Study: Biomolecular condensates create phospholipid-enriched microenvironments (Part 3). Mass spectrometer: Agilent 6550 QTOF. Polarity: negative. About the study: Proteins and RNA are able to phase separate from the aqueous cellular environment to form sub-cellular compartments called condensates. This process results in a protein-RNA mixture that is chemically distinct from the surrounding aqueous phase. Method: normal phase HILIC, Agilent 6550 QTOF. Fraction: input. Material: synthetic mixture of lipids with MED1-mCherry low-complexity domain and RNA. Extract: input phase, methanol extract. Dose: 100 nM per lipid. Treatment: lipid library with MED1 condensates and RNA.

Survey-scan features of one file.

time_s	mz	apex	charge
36	116.929	1.1e6	-
36	267.015	8.3e5	-
36	253.000	6.7e5	-
36	340.001	5.7e5	1
36	162.020	5.4e5	1
36	346.001	3.9e5	-
36	347.003	3.4e5	1
36	249.999	3.1e5	-
36	304.010	3.0e5	1
36	223.024	1.3e5	-
36	241.000	1.3e5	-
36	117.929	1.3e5	-
36	359.990	1.1e5	-
36	125.996	9.6e4	-
36	158.939	9.3e4	-
36	134.895	8.9e4	-
36	405.024	5.3e4	-
37	326.031	7.7e6	1
37	190.015	3.0e6	1
37	252.015	1.6e6	-
37	235.007	1.0e6	1
37	417.072	8.7e5	1
37	59.014	8.2e5	-
37	282.040	8.0e5	1
37	285.989	5.6e5	1
37	418.032	5.5e5	1
37	358.056	5.4e5	1
37	316.044	4.9e5	-
37	305.099	4.4e5	1
37	360.035	4.0e5	-
37	255.233	3.7e5	1
37	358.020	3.4e5	1
37	374.015	3.2e5	1
37	264.015	2.8e5	-
37	266.030	2.8e5	-
37	376.030	2.7e5	-
37	146.025	2.4e5	-
37	268.014	2.0e5	-
37	225.004	1.9e5	-
37	332.005	1.7e5	-
37	607.132	1.7e5	1
37	578.078	1.6e5	1
37	300.050	1.6e5	-
37	208.025	1.5e5	-
37	636.087	1.5e5	1
37	248.020	1.5e5	-
37	650.099	1.4e5	1
37	356.040	1.3e5	-
37	164.035	1.2e5	-
37	639.092	1.2e5	1
37	388.031	1.2e5	-
37	155.002	1.1e5	-
37	165.020	1.1e5	-
37	390.046	9.8e4	-
37	386.087	9.6e4	-
37	190.998	9.3e4	-
37	269.248	9.2e4	-
37	206.010	9.2e4	-
37	254.045	8.8e4	-
37	209.011	8.8e4	-
37	658.065	8.5e4	-
37	172.999	8.0e4	-
37	256.061	7.9e4	-
37	364.030	7.8e4	-
37	224.021	7.5e4	-
37	260.020	7.2e4	-
37	115.921	7.2e4	-
37	333.036	7.1e4	-
37	219.488	7.0e4	-
37	239.020	6.9e4	-
37	390.012	6.8e4	-
37	220.025	6.8e4	-
37	378.013	6.3e4	-
37	241.217	6.2e4	-
37	314.029	6.2e4	-
37	233.020	6.0e4	-
37	222.040	6.0e4	-
37	324.032	5.9e4	-
37	140.983	5.7e4	-
37	348.034	5.7e4	-
37	356.007	5.6e4	-
37	375.045	5.4e4	-
37	329.034	5.3e4	-
37	140.004	5.3e4	-
37	350.016	5.2e4	-
37	334.023	5.2e4	-
37	130.945	5.1e4	-
37	126.905	5.0e4	-
37	424.032	4.9e4	-
37	416.038	4.9e4	-
37	454.002	4.8e4	-
37	318.027	4.8e4	-
37	632.087	4.7e4	-
37	204.030	4.7e4	-
37	294.060	4.6e4	-
37	223.134	4.5e4	-
38	313.065	2.4e5	1
38	449.097	7.8e4	-
38	435.081	5.9e4	-
39	283.264	3.4e5	-
39	392.012	1.7e5	1
39	298.035	1.2e5	-
39	227.201	8.8e4	-
39	234.922	7.5e4	-
39	389.016	5.5e4	-
39	118.993	5.5e4	-
39	374.047	4.6e4	-
39	130.993	4.4e4	-
40	292.945	1.0e5	-
40	94.995	9.3e4	-
40	310.901	8.1e4	-
40	215.067	4.3e4	-
41	232.925	5.2e5	-
41	172.958	2.1e5	-
41	292.891	1.1e5	-
41	379.251	9.5e4	-
41	233.924	9.4e4	-
41	194.990	5.2e4	-
42	248.973	1.9e6	1
42	139.004	4.8e5	-
42	144.993	1.4e5	-
42	340.045	1.3e5	-
42	335.046	1.0e5	-
42	284.267	6.6e4	-
42	448.032	4.3e4	-
42	352.217	4.2e4	-
43	194.906	1.6e5	-
43	233.154	1.3e5	-
43	294.090	1.1e5	-
43	162.982	8.7e4	-
43	157.123	4.2e4	-
44	239.128	8.2e4	-
44	88.004	5.6e4	-
44	138.020	5.5e4	-
44	290.099	5.4e4	-
45	170.082	8.7e4	-
45	606.157	8.6e4	-
46	369.060	1.6e5	-
46	273.072	1.1e5	-
46	187.072	6.9e4	-
46	158.106	6.1e4	-
46	473.032	5.2e4	-
46	188.983	5.2e4	-
46	241.108	4.9e4	-
46	72.993	4.6e4	-
47	291.087	2.5e7	1
47	145.038	2.9e6	-
47	391.008	7.4e5	-
47	123.044	4.0e5	-
47	145.540	2.9e5	-
47	351.049	1.9e5	-
47	247.093	1.3e5	-
47	123.545	5.0e4	-
48	605.155	3.8e5	-
48	138.985	5.1e4	-
52	293.179	2.9e5	-
52	421.226	2.7e5	1
52	307.195	1.7e5	-
52	337.204	1.3e5	-
52	351.220	1.2e5	-
52	591.033	1.2e5	-
52	395.247	8.5e4	-
53	299.947	5.4e6	-
53	300.941	4.7e6	1
53	325.185	3.3e6	1
53	339.200	2.0e6	1
53	265.148	5.1e5	1
53	279.163	2.1e5	-
53	417.210	1.5e5	-
53	323.189	1.3e5	-
53	381.232	9.5e4	-
53	367.217	9.0e4	-
53	353.207	7.2e4	-
53	260.946	6.0e4	-
53	342.944	4.4e4	-
54	617.275	1.7e6	1
54	603.260	1.6e6	1
54	280.953	1.2e6	1
54	631.291	9.7e5	1
54	294.952	1.3e5	-
54	314.938	5.5e4	-
55	589.243	4.1e5	1
55	557.238	2.6e5	1
55	598.892	2.0e5	-
55	585.269	1.4e5	1
55	571.253	1.0e5	-
55	709.300	8.0e4	1
55	713.316	7.7e4	-
55	643.949	7.1e4	-
55	599.285	6.9e4	-
55	601.263	5.7e4	-
55	615.277	5.7e4	-
55	658.925	5.7e4	-
55	629.293	5.4e4	-
56	615.920	1.8e6	1
56	728.047	9.3e4	-
59	435.958	1.2e6	1
59	421.942	1.0e5	-
61	298.949	2.6e7	-
62	312.172	5.5e5	-
62	651.375	1.5e5	1
62	489.277	1.2e5	1
62	665.390	7.8e4	1
64	212.980	6.8e4	-
64	311.169	3.1e6	-
64	168.990	1.7e5	-
64	637.359	1.6e5	1
64	623.344	1.2e5	1
64	609.328	4.7e4	-
66	297.153	1.0e6	1
66	473.282	1.5e5	1
66	313.169	1.4e5	-
68	216.967	7.0e4	-
70	327.033	6.1e4	-
71	309.102	2.2e6	1
71	146.966	6.7e4	-
71	499.102	6.1e4	-
72	248.974	1.4e6	1
72	161.914	2.6e5	-
72	207.012	1.8e5	1
72	124.985	5.6e4	-
73	110.976	1.2e6	1
73	162.983	9.2e4	-
73	178.844	5.2e4	-
73	180.842	5.1e4	-
73	118.993	5.1e4	-
74	485.283	3.3e6	1
74	133.992	2.8e6	1
74	112.986	8.5e5	-
74	171.011	5.1e5	1
74	268.991	1.6e5	-
74	80.965	1.4e5	-
74	68.996	1.4e5	-
74	169.018	1.2e5	-
74	185.027	1.2e5	-
74	349.096	9.0e4	-
74	144.992	7.3e4	-
74	174.005	5.7e4	-
74	155.002	4.8e4	-
74	200.003	4.3e4	-
74	183.033	4.2e4	-
74	140.986	4.1e4	-
75	426.083	1.5e6	1
75	200.990	2.5e5	-
75	463.100	1.7e5	1
75	154.064	9.7e4	-
75	155.071	5.4e4	-
75	490.985	5.1e4	-
75	201.040	4.8e4	-
75	218.986	4.7e4	-
76	777.372	2.8e5	1
76	493.079	9.0e4	-
76	153.869	5.4e4	-
77	403.067	7.4e5	1
77	636.277	3.0e5	1
77	664.308	2.3e5	1
77	139.004	1.1e5	-
77	692.338	1.0e5	1
77	709.300	6.6e4	1
78	946.349	8.5e5	1
78	608.245	1.9e5	1
78	686.269	9.6e4	1
78	681.269	7.2e4	1
78	580.214	7.0e4	-
78	653.243	6.9e4	1
78	935.979	6.5e4	-
78	422.229	6.3e4	-
78	903.334	5.7e4	1
78	757.313	4.8e4	1
79	658.237	7.5e4	1
79	625.214	6.6e4	1
79	714.301	5.0e4	1
79	729.281	4.7e4	1
79	724.974	4.3e4	-
80	801.984	1.2e6	1
80	919.331	9.8e5	1
80	774.965	2.1e5	1
80	522.321	5.3e4	1
80	783.993	5.1e4	-
81	495.302	5.3e4	1
83	233.155	1.3e5	1
83	613.459	1.0e5	-
83	640.478	8.6e4	-
83	239.129	5.3e4	-
84	453.235	1.3e5	1
84	334.001	4.4e4	-
85	283.265	1.0e6	1
85	319.240	3.4e5	1
85	390.240	2.5e5	1
85	426.216	1.9e5	1
85	561.488	1.6e5	1
85	519.251	9.1e4	1
85	341.989	8.8e4	-
85	563.502	5.1e4	-
85	860.534	4.2e4	1
86	255.234	1.9e6	1
86	281.249	6.2e5	1
86	317.225	2.5e5	1
86	393.278	1.6e5	1
86	279.233	1.3e5	-
86	369.982	6.6e4	-
86	315.210	5.9e4	-
86	686.420	4.3e4	1
87	410.222	7.2e6	1
87	437.241	2.1e6	1
87	61.988	1.7e6	-
87	227.202	3.5e5	-
87	372.304	2.1e5	1
87	242.177	1.7e5	1
87	486.228	1.0e5	1
87	353.064	6.8e4	-
87	278.153	5.1e4	-
87	374.245	4.8e4	-
87	352.010	4.3e4	-
88	333.220	3.1e5	1
88	297.244	1.5e5	1
88	323.996	7.9e4	-
88	299.259	7.8e4	-
88	305.189	5.8e4	-
88	165.980	5.6e4	-
88	545.186	4.4e4	1
89	449.240	6.3e4	-
89	337.233	4.7e4	-
90	293.177	3.3e5	1
90	309.171	3.2e5	1
90	421.155	2.5e5	1
90	269.140	1.4e5	1
90	345.148	1.4e5	-
90	329.153	1.3e5	-
90	129.024	1.2e5	-
90	353.198	8.6e4	-
90	121.030	6.3e4	-
90	448.173	5.0e4	1
90	371.165	4.8e4	-
90	347.146	4.6e4	-
90	331.149	4.3e4	-
91	388.298	8.0e4	1
91	404.293	5.7e4	1
92	388.190	2.1e5	1
92	352.213	1.8e5	-
92	253.145	7.1e4	-
92	415.208	5.0e4	-
92	324.061	4.7e4	-
92	289.122	4.6e4	-
94	153.006	4.6e5	1
94	188.981	3.7e5	-
94	190.979	1.5e5	-
94	322.969	8.3e4	-
94	324.967	4.3e4	-
95	183.067	2.6e5	1
95	438.031	2.4e5	1
95	605.156	2.2e5	1
95	313.065	1.5e5	1
95	170.997	1.1e5	-
95	363.995	7.9e4	-
95	465.049	5.7e4	-
95	213.077	5.1e4	-
95	311.103	5.0e4	-
96	307.027	1.1e5	-
96	190.015	6.9e4	-
96	384.950	6.7e4	-
96	259.023	6.6e4	-
97	34.969	7.5e5	-
97	36.966	3.4e5	-
97	234.005	2.2e5	-
97	241.108	1.4e5	-
97	378.011	8.3e4	1
97	919.228	4.5e4	1
98	186.967	2.9e6	1
98	59.014	4.2e5	-
98	442.009	4.0e5	1
98	211.012	2.8e5	-
98	365.985	1.2e5	-
98	190.960	9.3e4	-
98	469.027	7.5e4	-
98	417.072	5.3e4	-
98	282.041	4.7e4	-
99	338.963	1.2e6	1
99	288.014	2.7e5	1
99	342.957	8.6e4	-
99	575.035	7.0e4	-
99	336.947	6.3e4	-
100	396.022	1.6e7	1
100	423.040	1.4e6	1
100	400.015	1.0e6	1
100	548.018	9.8e5	1
100	360.044	7.8e5	1
100	214.989	3.8e5	-
100	472.027	3.1e5	1
100	490.959	1.5e5	-
100	216.986	1.3e5	-
100	495.043	1.3e5	-
100	410.035	6.4e4	-
101	603.060	9.3e5	1
101	170.083	2.3e5	-
101	607.053	1.2e5	-
101	649.051	4.2e4	-
102	755.056	3.4e5	1
102	464.018	4.3e4	-
103	291.086	2.4e7	1
